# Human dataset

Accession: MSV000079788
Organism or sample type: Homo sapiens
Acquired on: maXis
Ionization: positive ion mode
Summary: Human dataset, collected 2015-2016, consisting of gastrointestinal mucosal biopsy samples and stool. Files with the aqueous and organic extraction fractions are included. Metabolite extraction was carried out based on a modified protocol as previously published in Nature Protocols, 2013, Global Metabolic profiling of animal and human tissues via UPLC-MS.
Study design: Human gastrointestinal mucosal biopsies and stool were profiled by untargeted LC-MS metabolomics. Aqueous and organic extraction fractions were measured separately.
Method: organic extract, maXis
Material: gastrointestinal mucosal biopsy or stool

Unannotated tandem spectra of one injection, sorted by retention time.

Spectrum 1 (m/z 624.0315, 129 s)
622.028 (100), 540.005 (14), 477.987 (6), 558.014 (4), 393.970 (4), 475.992 (3), 413.974 (3)

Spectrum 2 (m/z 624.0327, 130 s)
622.028 (100), 540.005 (13), 477.988 (5), 558.013 (5), 475.992 (3)

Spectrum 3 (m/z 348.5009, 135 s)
169.090 (100), 276.132 (89), 112.995 (79), 224.865 (78), 189.021 (77), 171.146 (70), 189.042 (70), 140.085 (68), 186.122 (65), 270.189 (65), 165.011 (63), 166.077 (63), 209.094 (63), 139.071 (62)

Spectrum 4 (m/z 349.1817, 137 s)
349.181 (100), 172.039 (10), 196.904 (9), 226.077 (8), 237.146 (7), 107.051 (6), 116.073 (6), 241.135 (6), 277.061 (6), 277.114 (6), 200.975 (6), 294.144 (6), 136.075 (6), 274.071 (6)

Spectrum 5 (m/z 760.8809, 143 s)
342.127 (100), 413.164 (52), 360.139 (47), 169.095 (44), 444.245 (43), 240.133 (43), 241.081 (33), 612.336 (31), 213.085 (28), 343.134 (27), 479.259 (23), 337.185 (21), 541.293 (21), 332.143 (19)

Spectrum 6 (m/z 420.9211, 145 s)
173.127 (100), 129.102 (54), 128.106 (36), 376.215 (27), 358.207 (27), 185.164 (27), 136.077 (26), 248.154 (22), 147.113 (21), 187.106 (21), 141.100 (17), 186.123 (17), 167.116 (16), 201.119 (16)

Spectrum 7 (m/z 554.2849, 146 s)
185.127 (100), 157.133 (73), 136.075 (47), 336.118 (37), 256.165 (34), 407.153 (33), 201.122 (31), 258.143 (31), 375.224 (30), 129.102 (29), 143.082 (29), 221.093 (27), 187.106 (24), 193.096 (21)

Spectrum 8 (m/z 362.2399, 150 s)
362.242 (100), 227.059 (28), 171.152 (28), 120.079 (23), 129.099 (23), 156.075 (22), 114.091 (22), 110.068 (20), 360.224 (17), 322.181 (16), 193.083 (16), 175.115 (15), 267.120 (15), 130.069 (15)

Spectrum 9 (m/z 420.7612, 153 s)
284.123 (100), 155.081 (96), 147.114 (48), 199.179 (39), 187.071 (31), 285.128 (30), 127.086 (28), 256.128 (28), 218.148 (26), 129.102 (24), 307.679 (21), 300.153 (19), 369.212 (18), 331.236 (18)

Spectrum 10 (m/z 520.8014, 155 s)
133.084 (100), 127.086 (58), 413.197 (38), 129.103 (38), 155.084 (28), 177.111 (28), 503.301 (27), 330.157 (26), 217.082 (25), 248.163 (20), 215.138 (19), 223.153 (19), 169.132 (19), 339.205 (19)

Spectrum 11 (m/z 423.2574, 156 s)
173.128 (100), 272.159 (98), 201.124 (84), 157.133 (47), 260.195 (42), 130.086 (39), 129.103 (35), 147.112 (34), 117.066 (28), 185.126 (28), 331.231 (28), 343.196 (25), 402.266 (24), 202.125 (23)

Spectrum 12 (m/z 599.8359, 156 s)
492.291 (100), 248.159 (98), 155.082 (73), 492.790 (71), 217.079 (69), 413.203 (54), 147.112 (50), 127.086 (49), 526.283 (46), 493.290 (42), 284.158 (42), 141.065 (42), 330.165 (40), 198.084 (40)

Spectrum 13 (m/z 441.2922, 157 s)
244.165 (100), 200.104 (73), 171.111 (71), 284.196 (59), 299.170 (50), 130.086 (44), 357.247 (41), 166.085 (40), 147.112 (36), 155.079 (32), 208.094 (32), 182.093 (31), 129.102 (30), 143.118 (30)

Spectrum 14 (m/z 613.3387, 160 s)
613.338 (100), 237.122 (62), 329.154 (36), 325.161 (29), 265.119 (27), 235.116 (25), 156.011 (21), 207.125 (20), 136.075 (20), 193.084 (19), 120.080 (19), 313.158 (18), 110.072 (18), 285.022 (17)

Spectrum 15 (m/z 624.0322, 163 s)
622.031 (100), 540.005 (13), 477.988 (5), 558.016 (5), 393.971 (3), 475.994 (3)

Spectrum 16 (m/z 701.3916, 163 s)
701.392 (100), 415.198 (14), 681.390 (13), 285.024 (13), 227.101 (12), 136.071 (11), 133.066 (11), 343.173 (10), 251.129 (10), 414.209 (10), 417.203 (10), 266.134 (9), 167.122 (9), 467.976 (9)

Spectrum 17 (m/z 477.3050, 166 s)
284.124 (100), 199.180 (90), 227.174 (51), 397.209 (39), 279.120 (34), 307.674 (31), 155.082 (30), 147.112 (26), 218.151 (26), 129.102 (21), 256.125 (21), 310.148 (20), 211.141 (19), 285.128 (19)

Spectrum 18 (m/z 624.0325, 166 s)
622.029 (100), 540.005 (12), 477.987 (5), 558.014 (4), 393.969 (3)

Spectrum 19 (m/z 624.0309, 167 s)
622.029 (100), 540.004 (12), 477.988 (5), 558.015 (4), 475.991 (3)

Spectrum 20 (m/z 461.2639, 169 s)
241.067 (100), 195.094 (28), 136.080 (25), 123.042 (22), 227.101 (16), 159.064 (14), 231.247 (14), 181.047 (14), 364.891 (14), 185.009 (13), 305.107 (13), 197.044 (13), 270.121 (12), 353.178 (12)

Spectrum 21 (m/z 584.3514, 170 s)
197.128 (100), 284.123 (96), 215.139 (81), 155.083 (52), 130.086 (51), 129.101 (48), 225.124 (44), 147.113 (33), 218.151 (33), 397.199 (30), 129.068 (28), 255.116 (28), 301.148 (26), 242.151 (26)

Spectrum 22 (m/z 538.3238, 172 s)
133.087 (100), 177.113 (81), 274.102 (60), 111.073 (53), 102.069 (52), 155.083 (44), 293.135 (42), 235.131 (38), 267.152 (38), 159.096 (37), 227.058 (37), 131.070 (35), 278.050 (35), 259.072 (34)

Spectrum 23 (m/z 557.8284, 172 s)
133.086 (100), 177.110 (81), 144.076 (34), 245.068 (33), 261.155 (30), 102.066 (26), 156.073 (22), 146.090 (22), 287.082 (22), 263.049 (21), 400.099 (20), 193.081 (19), 215.141 (19), 311.142 (17)

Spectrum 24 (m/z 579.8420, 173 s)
133.085 (100), 177.112 (60), 144.076 (41), 261.154 (39), 111.075 (21), 146.093 (19), 129.102 (19), 102.068 (15), 124.082 (15), 123.067 (14), 293.129 (14), 261.100 (13), 221.139 (13), 278.127 (13)

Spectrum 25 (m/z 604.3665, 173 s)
133.087 (100), 177.114 (80), 102.070 (52), 166.092 (37), 221.144 (30), 155.102 (23), 188.103 (23), 124.080 (23), 602.335 (23), 183.151 (20), 314.182 (20), 144.081 (19), 133.111 (17), 343.168 (17)

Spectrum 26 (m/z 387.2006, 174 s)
255.122 (100), 183.063 (69), 387.200 (34), 123.043 (25), 195.099 (21), 181.084 (17), 179.106 (17), 223.096 (16), 138.065 (15), 253.141 (14), 313.170 (13), 357.163 (13), 158.002 (12), 120.083 (12)

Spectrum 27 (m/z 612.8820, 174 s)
133.087 (100), 177.113 (56), 181.094 (37), 144.077 (33), 158.961 (32), 428.250 (26), 166.092 (25), 193.083 (25), 195.099 (24), 255.120 (24), 123.041 (23), 307.153 (23), 207.098 (23), 188.102 (21)

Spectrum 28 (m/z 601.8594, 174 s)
133.088 (100), 177.113 (84), 255.124 (82), 124.083 (71), 179.065 (69), 387.202 (64), 136.074 (54), 211.064 (54), 329.198 (53), 249.041 (46), 341.155 (46), 173.012 (45), 503.333 (44), 403.261 (43)

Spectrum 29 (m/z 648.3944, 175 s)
133.087 (100), 155.099 (40), 177.114 (33), 102.070 (28), 124.081 (27), 157.022 (21), 175.100 (20), 646.357 (17), 129.105 (16), 144.080 (15), 337.206 (14), 178.114 (13), 176.101 (12), 460.046 (12)

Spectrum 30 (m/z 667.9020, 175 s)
133.087 (100), 177.114 (45), 144.078 (38), 146.095 (35), 221.140 (31), 124.083 (19), 166.095 (19), 622.029 (19), 102.067 (15), 133.065 (15), 309.081 (15), 178.118 (15), 117.096 (14), 371.226 (13)

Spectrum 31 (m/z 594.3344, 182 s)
133.081 (100), 343.153 (63), 344.153 (44), 177.105 (38), 102.064 (30), 144.070 (24), 124.075 (24), 146.089 (21), 155.092 (19), 467.218 (15), 166.086 (14), 345.164 (13), 164.068 (12), 168.102 (12)

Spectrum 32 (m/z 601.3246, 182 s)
133.081 (100), 144.071 (54), 102.064 (39), 221.128 (31), 155.092 (26), 177.106 (26), 138.027 (23), 184.068 (22), 188.097 (21), 129.098 (19), 139.024 (19), 124.076 (19), 227.052 (17), 117.088 (15)

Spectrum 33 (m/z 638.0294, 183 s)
133.082 (100), 102.064 (51), 177.107 (37), 124.078 (32), 146.090 (32), 155.094 (22), 166.084 (20), 188.096 (13), 144.073 (13), 196.081 (10), 131.065 (10), 160.040 (10), 111.070 (9), 221.131 (9)

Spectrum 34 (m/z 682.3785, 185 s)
133.080 (100), 177.104 (53), 102.063 (45), 124.076 (42), 221.128 (23), 166.082 (22), 144.071 (19), 146.087 (18), 111.067 (16), 155.092 (15), 385.166 (13), 232.122 (11), 134.084 (10), 283.169 (10)

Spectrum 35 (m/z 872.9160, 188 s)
260.106 (100), 345.197 (61), 203.085 (44), 373.189 (32), 175.088 (29), 143.118 (27), 175.117 (23), 451.229 (23), 564.315 (21), 127.087 (20), 793.386 (20), 261.112 (14), 171.109 (13), 346.202 (12)

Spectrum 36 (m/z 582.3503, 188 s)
133.086 (100), 177.112 (98), 102.068 (80), 146.095 (56), 184.074 (49), 124.082 (44), 232.129 (35), 155.100 (30), 120.080 (30), 134.088 (28), 175.118 (25), 144.079 (23), 127.088 (22), 166.089 (22)

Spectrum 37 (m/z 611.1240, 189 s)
133.088 (100), 102.069 (46), 124.082 (42), 177.114 (39), 155.100 (19), 144.079 (18), 146.096 (15), 221.141 (12), 232.131 (11), 166.091 (11), 188.103 (10), 175.097 (9), 174.075 (9), 134.092 (8)

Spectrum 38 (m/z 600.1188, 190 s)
133.088 (100), 102.070 (74), 177.113 (70), 146.099 (29), 311.149 (28), 115.078 (27), 221.137 (27), 134.089 (26), 347.209 (25), 437.252 (23), 188.104 (23), 215.135 (22), 139.008 (21), 124.083 (21)

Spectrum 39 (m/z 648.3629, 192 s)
133.080 (100), 177.105 (84), 144.071 (58), 102.064 (43), 124.075 (32), 166.083 (29), 155.090 (27), 168.097 (26), 146.087 (19), 393.193 (17), 134.085 (16), 569.294 (14), 188.094 (14), 349.171 (14)

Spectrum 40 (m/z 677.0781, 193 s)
133.070 (100), 124.066 (59), 102.056 (56), 177.091 (48), 146.077 (27), 168.092 (18), 221.111 (17), 144.061 (16), 155.081 (13), 175.075 (12), 199.102 (10), 134.074 (10), 188.079 (10), 111.058 (8)

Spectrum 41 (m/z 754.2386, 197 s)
133.093 (100), 177.121 (66), 102.073 (52), 124.086 (47), 146.101 (29), 155.106 (26), 144.084 (13), 168.115 (11), 221.148 (11), 188.112 (10), 166.097 (10), 175.102 (10), 117.097 (9), 134.096 (9)

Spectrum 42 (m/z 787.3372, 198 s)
133.105 (100), 177.138 (66), 124.099 (44), 102.082 (39), 146.115 (28), 155.121 (21), 221.170 (15), 168.132 (14), 144.098 (13), 166.113 (11), 188.131 (10), 175.120 (9), 199.153 (8), 117.108 (8)

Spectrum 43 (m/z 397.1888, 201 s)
204.004 (100), 219.996 (71), 169.040 (40), 206.002 (29), 221.991 (25), 267.956 (23), 129.998 (13), 184.020 (13), 205.008 (12), 353.904 (11), 142.037 (9), 138.082 (9), 109.049 (9), 124.062 (8)

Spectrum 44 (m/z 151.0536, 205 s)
105.055 (100), 91.042 (88), 103.041 (33), 107.071 (26), 133.047 (24), 92.045 (15), 106.059 (12), 104.044 (8), 108.073 (7), 134.050 (5), 151.056 (4), 132.928 (4), 107.013 (4), 103.072 (3)

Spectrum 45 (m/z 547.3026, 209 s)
133.079 (100), 102.063 (58), 177.103 (58), 124.075 (35), 174.063 (24), 188.092 (22), 146.087 (22), 168.098 (21), 221.128 (19), 144.071 (19), 166.081 (18), 111.067 (18), 149.078 (15), 525.265 (13)

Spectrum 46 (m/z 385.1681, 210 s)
255.110 (100), 179.095 (42), 121.060 (27), 181.076 (26), 123.035 (25), 125.015 (21), 207.023 (21), 225.036 (17), 243.045 (17), 164.076 (16), 197.103 (16), 183.056 (16), 165.046 (15), 137.052 (14)

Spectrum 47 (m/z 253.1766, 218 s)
253.176 (100), 133.064 (18), 167.098 (12), 135.078 (12), 170.024 (12), 100.950 (11), 123.082 (11), 97.105 (10), 141.000 (10), 171.037 (10), 155.072 (10), 160.107 (10), 236.066 (10), 183.089 (10)

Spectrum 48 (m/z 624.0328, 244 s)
622.029 (100), 540.004 (12), 477.987 (5), 558.014 (4), 393.969 (3), 475.992 (3)

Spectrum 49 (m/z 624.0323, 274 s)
622.028 (100), 540.005 (13), 477.988 (5), 558.015 (4), 393.969 (4), 475.992 (3), 455.986 (3)

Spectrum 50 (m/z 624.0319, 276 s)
622.029 (100), 540.004 (12), 477.988 (6), 558.014 (5), 475.992 (3), 393.970 (3)

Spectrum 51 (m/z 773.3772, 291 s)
331.129 (100), 387.192 (73), 175.016 (30), 332.133 (29), 388.195 (18), 275.067 (16), 389.202 (14), 231.079 (11), 437.195 (8), 333.134 (6), 389.234 (6), 438.203 (6), 387.240 (5), 283.099 (5)

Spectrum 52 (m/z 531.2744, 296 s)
119.086 (100), 133.065 (15), 263.127 (10), 120.089 (10), 135.081 (8), 107.085 (4)

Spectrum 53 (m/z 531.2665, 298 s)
119.084 (100), 135.079 (15), 133.063 (14), 120.088 (14), 118.085 (8), 107.085 (7), 263.123 (7), 136.083 (5), 129.051 (4), 264.125 (4), 111.043 (4)

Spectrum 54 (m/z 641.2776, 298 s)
300.108 (100), 119.084 (76), 166.035 (59), 233.071 (57), 437.187 (53), 367.143 (35), 175.041 (33), 471.161 (32), 177.040 (26), 242.082 (25), 185.011 (19), 472.165 (19), 602.022 (17), 490.174 (16)

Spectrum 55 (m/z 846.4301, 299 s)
437.187 (100), 119.085 (73), 415.205 (46), 135.079 (33), 281.134 (24), 416.208 (18), 300.107 (12), 367.142 (8), 120.089 (7), 129.052 (5), 438.190 (5), 147.063 (5), 282.135 (5), 136.082 (4)

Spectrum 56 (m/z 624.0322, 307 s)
622.029 (100), 540.005 (12), 477.989 (5), 558.016 (4), 475.993 (4), 393.970 (3)

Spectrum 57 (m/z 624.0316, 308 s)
622.029 (100), 540.005 (12), 477.988 (5), 558.016 (4)

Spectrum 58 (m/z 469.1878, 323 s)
469.187 (100), 211.135 (13), 223.161 (12), 196.957 (12), 105.104 (11), 354.213 (11), 189.040 (11), 161.132 (11), 139.080 (11), 181.099 (10), 102.062 (10), 199.077 (10), 265.129 (10), 317.135 (10)

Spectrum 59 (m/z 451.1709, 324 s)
451.169 (100), 311.256 (10), 331.216 (10), 237.225 (10), 128.989 (6), 440.146 (6), 369.221 (6), 351.204 (6), 282.985 (6), 331.272 (6), 139.052 (6), 315.823 (6), 133.066 (6), 184.045 (6)

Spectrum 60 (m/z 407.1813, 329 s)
407.181 (100), 273.111 (18), 337.216 (13), 141.960 (11), 331.949 (10), 114.094 (9), 288.114 (8), 134.985 (8), 183.067 (8), 294.305 (8), 104.112 (8), 215.995 (8), 289.161 (8), 193.085 (8)

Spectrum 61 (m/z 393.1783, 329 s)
393.179 (100), 308.014 (9), 279.155 (8), 299.122 (8), 267.097 (8), 302.100 (7), 311.683 (7), 95.088 (7), 337.226 (7), 147.049 (7), 133.063 (6), 284.928 (6), 288.985 (6), 211.123 (6)

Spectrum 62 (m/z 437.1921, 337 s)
437.190 (100), 264.268 (68), 282.277 (38), 405.164 (23), 265.271 (19), 127.991 (13), 362.245 (13), 319.227 (12), 307.078 (12), 110.980 (11), 262.091 (11), 213.115 (11), 226.080 (10), 261.102 (10)

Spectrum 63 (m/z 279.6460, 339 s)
184.072 (100), 162.946 (56), 180.956 (54), 104.108 (54), 136.932 (49), 112.992 (31), 118.921 (30), 154.941 (23), 166.061 (23), 125.000 (18), 131.001 (18), 163.012 (18), 149.024 (18), 210.967 (17)

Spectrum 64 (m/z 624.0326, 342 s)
622.029 (100), 540.005 (13), 477.988 (6), 558.016 (5), 475.993 (4), 455.986 (3)

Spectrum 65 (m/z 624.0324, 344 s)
622.028 (100), 540.004 (13), 477.988 (7), 558.015 (4), 393.971 (4), 624.032 (3), 455.988 (3)

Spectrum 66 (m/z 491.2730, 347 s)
489.337 (100), 155.009 (34), 184.072 (21), 133.065 (19), 147.114 (16), 315.143 (14), 337.276 (14), 145.019 (13), 233.090 (13), 284.140 (12), 123.116 (12), 367.102 (12), 220.033 (12), 327.041 (12)

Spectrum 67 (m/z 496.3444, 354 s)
184.076 (100), 104.108 (42), 496.341 (26), 125.001 (17), 185.077 (15), 313.273 (11), 478.329 (9), 258.110 (6), 166.063 (6)

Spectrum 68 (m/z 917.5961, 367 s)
339.288 (100), 480.306 (82), 438.297 (74), 340.291 (28), 481.308 (25), 462.297 (17), 439.297 (17), 266.281 (14), 284.292 (11), 155.008 (9), 420.283 (9), 308.291 (8), 419.255 (8), 285.295 (7)

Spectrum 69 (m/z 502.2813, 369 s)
459.241 (100), 339.281 (49), 502.281 (32), 460.247 (32), 441.226 (27), 120.966 (24), 194.997 (22), 146.980 (22), 184.071 (21), 443.249 (18), 263.067 (17), 180.962 (16), 417.173 (15), 476.217 (15)

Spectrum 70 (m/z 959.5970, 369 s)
522.346 (100), 523.348 (27), 184.068 (22), 104.106 (18), 544.328 (18), 524.353 (12), 339.285 (9), 545.328 (8), 185.072 (7), 485.256 (6), 546.333 (5), 523.407 (5), 521.286 (4), 699.246 (4)

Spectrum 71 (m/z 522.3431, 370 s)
184.070 (100), 104.105 (23), 522.340 (22), 124.997 (9), 185.071 (6), 504.329 (5), 339.279 (5), 258.102 (3)

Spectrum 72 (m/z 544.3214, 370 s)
485.249 (100), 486.253 (28), 104.105 (28), 146.977 (21), 339.279 (21), 544.320 (17), 340.281 (5), 487.253 (5), 184.068 (4), 504.328 (4), 441.220 (4)

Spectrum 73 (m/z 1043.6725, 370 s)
522.340 (100), 523.343 (28), 184.068 (21), 104.104 (12), 1043.672 (10), 524.344 (5), 504.329 (5)

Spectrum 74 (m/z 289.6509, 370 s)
184.067 (100), 237.987 (50), 124.996 (50), 196.923 (45), 240.089 (45), 255.996 (42), 252.948 (29), 206.922 (26), 199.930 (25), 166.057 (24), 104.104 (22), 239.997 (22), 178.911 (22), 214.933 (21)

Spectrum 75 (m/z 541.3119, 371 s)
485.249 (100), 104.104 (42), 339.279 (26), 146.977 (21), 486.251 (13), 504.331 (11), 184.067 (7), 475.198 (6), 541.312 (5), 340.281 (4), 505.333 (4), 441.226 (4), 105.106 (3)

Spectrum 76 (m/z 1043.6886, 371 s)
522.347 (100), 523.350 (26), 184.071 (21), 104.106 (13), 1043.686 (9), 504.337 (5), 524.353 (4)

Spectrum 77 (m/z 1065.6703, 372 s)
544.329 (100), 104.106 (41), 485.255 (39), 545.331 (26), 1065.665 (18), 486.260 (11), 522.345 (9), 544.402 (5), 184.071 (4), 105.111 (4), 487.261 (3), 536.357 (3), 546.329 (3)

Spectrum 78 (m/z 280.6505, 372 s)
184.070 (100), 136.929 (85), 118.919 (71), 112.990 (66), 210.965 (58), 104.105 (54), 192.954 (50), 198.963 (44), 180.955 (43), 162.945 (36), 157.887 (29), 139.026 (29), 154.939 (27), 163.948 (25)

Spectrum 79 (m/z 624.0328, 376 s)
622.028 (100), 540.004 (14), 477.988 (6), 558.015 (5), 393.970 (3), 455.987 (3)

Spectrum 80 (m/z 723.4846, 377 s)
723.482 (100), 184.073 (19), 185.074 (10), 622.032 (10), 314.070 (9), 393.313 (9), 335.194 (9), 644.001 (8), 125.102 (8), 195.098 (8), 446.445 (8), 167.093 (8), 133.088 (8), 714.846 (8)

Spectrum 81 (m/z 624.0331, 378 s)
622.029 (100), 540.004 (12), 477.988 (5), 558.014 (4), 393.970 (3), 475.990 (3)

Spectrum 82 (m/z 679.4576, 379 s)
679.456 (100), 184.073 (39), 622.025 (36), 641.507 (16), 124.078 (15), 331.080 (14), 136.071 (13), 183.113 (13), 430.025 (12), 595.869 (12), 184.096 (11), 232.131 (11), 240.102 (11), 451.854 (11)

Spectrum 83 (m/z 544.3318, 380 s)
133.084 (100), 485.261 (64), 177.114 (57), 486.272 (53), 544.330 (48), 184.074 (36), 278.001 (35), 178.112 (34), 137.025 (32), 339.288 (32), 455.211 (31), 197.772 (30), 111.118 (30), 405.084 (30)

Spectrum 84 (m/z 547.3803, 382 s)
547.378 (100), 459.217 (13), 161.961 (13), 146.977 (9), 387.653 (8), 441.218 (8), 261.140 (8), 275.155 (8), 184.070 (7), 326.136 (7), 459.255 (7), 165.100 (7), 369.187 (6), 420.915 (6)

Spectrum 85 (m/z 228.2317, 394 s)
228.231 (100), 97.967 (23), 189.109 (19), 159.115 (17), 131.084 (16), 118.942 (15), 145.930 (14), 100.939 (14), 142.072 (12), 114.088 (12), 124.088 (12), 126.969 (12), 114.992 (11), 152.962 (11)

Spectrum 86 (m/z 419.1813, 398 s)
419.182 (100), 285.107 (14), 179.138 (12), 154.943 (9), 127.034 (9), 286.114 (9), 123.120 (8), 203.108 (8), 164.182 (7), 220.065 (7), 218.873 (7), 376.172 (7), 352.868 (7), 246.967 (6)

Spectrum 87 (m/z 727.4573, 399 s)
727.459 (100), 184.071 (5), 525.085 (4), 641.346 (4), 419.180 (4), 456.156 (3), 455.160 (3), 527.183 (3), 271.036 (3), 133.085 (3), 186.100 (3), 293.244 (3), 260.989 (3), 622.025 (3)

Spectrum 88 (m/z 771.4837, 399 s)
771.484 (100), 184.072 (5), 315.173 (5), 468.216 (3), 191.049 (3), 691.360 (3), 240.891 (3), 533.821 (3), 486.109 (3), 491.303 (3), 538.894 (3), 175.151 (2), 293.248 (2), 457.231 (2)

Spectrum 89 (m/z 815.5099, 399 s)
815.511 (100), 419.181 (18), 184.072 (6), 341.306 (5), 456.165 (5), 207.050 (4), 548.290 (4), 104.130 (4), 135.089 (4), 149.020 (4), 294.233 (4), 111.118 (4), 147.076 (4), 603.941 (4)

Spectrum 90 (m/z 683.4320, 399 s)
683.431 (100), 622.019 (4), 341.306 (3), 149.137 (2), 459.227 (2), 285.964 (2), 554.234 (2), 455.541 (2), 338.192 (2), 423.259 (2), 102.068 (2), 372.709 (2), 481.226 (2), 372.216 (2)

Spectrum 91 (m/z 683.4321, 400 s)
683.430 (100), 133.086 (4), 387.323 (3), 171.102 (2), 599.324 (2), 304.879 (2), 249.111 (2), 479.213 (2), 404.740 (2), 131.069 (2), 144.080 (2), 508.237 (2), 179.116 (2), 294.096 (2)
